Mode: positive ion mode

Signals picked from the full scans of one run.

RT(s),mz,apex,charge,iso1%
273,128.949,5.5e1,-,-
273,435.107,2.2e1,-,-
273,100.509,1.3e1,-,-
273,143.956,1.0e1,-,-
273,141.959,3.3e1,-,-
274,102.018,1.0e1,-,-
275,186.959,3.2e1,-,-
275,171.150,1.0e1,-,-
276,112.019,9.2e0,-,-
277,114.970,1.1e1,-,-
278,186.953,3.1e1,-,-
278,111.019,3.0e1,-,-
278,369.118,2.8e1,-,-
278,112.962,1.1e1,-,-
279,186.953,3.1e1,-,-
279,639.151,6.2e1,-,-
279,137.061,3.3e1,-,-
280,594.146,2.9e1,-,-
280,359.137,2.7e1,-,-
280,609.173,3.2e1,-,-
280,100.509,1.0e1,-,-
281,788.224,3.7e1,-,-
281,111.987,1.5e1,-,-
281,209.083,9.6e0,-,-
282,584.235,2.0e1,-,-
282,112.013,2.1e1,-,-
282,158.000,1.8e1,-,-
282,159.966,1.4e1,-,-
283,186.955,3.1e1,-,-
283,576.115,1.3e1,-,-
284,287.052,3.7e1,-,-
285,756.294,1.3e1,-,-
285,655.183,5.9e1,-,-
286,321.062,3.6e1,-,-
286,141.959,3.1e1,-,-
286,159.959,1.0e1,-,-
286,130.966,5.4e1,-,-
287,156.967,1.3e1,-,-
287,577.151,5.2e1,-,-
287,111.017,3.5e1,-,-
288,145.930,2.0e1,-,-
289,169.974,1.2e1,-,-
290,207.063,4.7e1,-,-
290,596.166,2.3e1,-,-
290,111.987,1.2e1,-,-
290,147.041,5.0e1,-,-
290,156.973,1.0e1,-,-
291,855.130,5.2e1,1,48
291,112.955,1.1e1,-,-
291,854.130,5.4e1,-,-
291,100.506,1.2e1,-,-
291,114.973,1.1e1,-,-
292,764.162,2.0e1,-,-
292,1572.434,1.9e1,-,-
292,1542.421,3.3e1,-,-
292,813.165,2.9e1,-,-
292,678.070,2.4e1,-,-
293,826.129,4.5e1,-,-
293,1595.337,4.3e1,-,-
293,1565.322,3.8e1,-,-
293,798.155,3.5e1,-,-
293,413.067,3.4e1,-,-
293,141.959,3.2e1,-,-
293,797.672,2.6e1,-,-
293,1625.322,2.3e1,-,-
293,785.184,2.2e1,-,-
293,1597.308,1.5e1,-,-
293,332.081,4.4e1,-,-
293,115.963,1.2e1,-,-
293,787.204,1.2e1,-,-
294,414.052,2.6e1,-,-
295,596.151,1.6e1,-,-
295,157.997,1.5e1,-,-
295,347.075,6.2e1,-,-
295,509.128,3.8e1,-,-
295,851.255,2.3e1,-,-
295,403.126,1.5e1,-,-
297,113.963,5.8e1,-,-
298,581.151,3.8e1,-,-
298,401.150,2.7e1,-,-
298,112.016,2.3e1,-,-
299,182.188,3.8e1,-,-
300,671.191,5.7e1,1,43
300,141.958,3.7e1,-,-
300,110.015,1.5e1,-,-
300,336.188,1.2e1,-,-
301,578.162,2.6e1,-,-
301,158.000,1.9e1,-,-
301,169.974,1.0e1,-,-
302,128.949,5.0e1,-,-
302,569.303,2.6e1,2,93
302,546.114,2.1e1,-,-
302,115.965,1.2e1,-,-
302,112.956,1.5e1,-,-
303,186.958,4.3e1,-,-
303,738.103,2.7e1,-,-
303,661.173,2.4e1,-,-
303,661.159,3.6e1,-,-
304,655.179,5.1e1,-,-
304,631.151,1.1e1,-,-
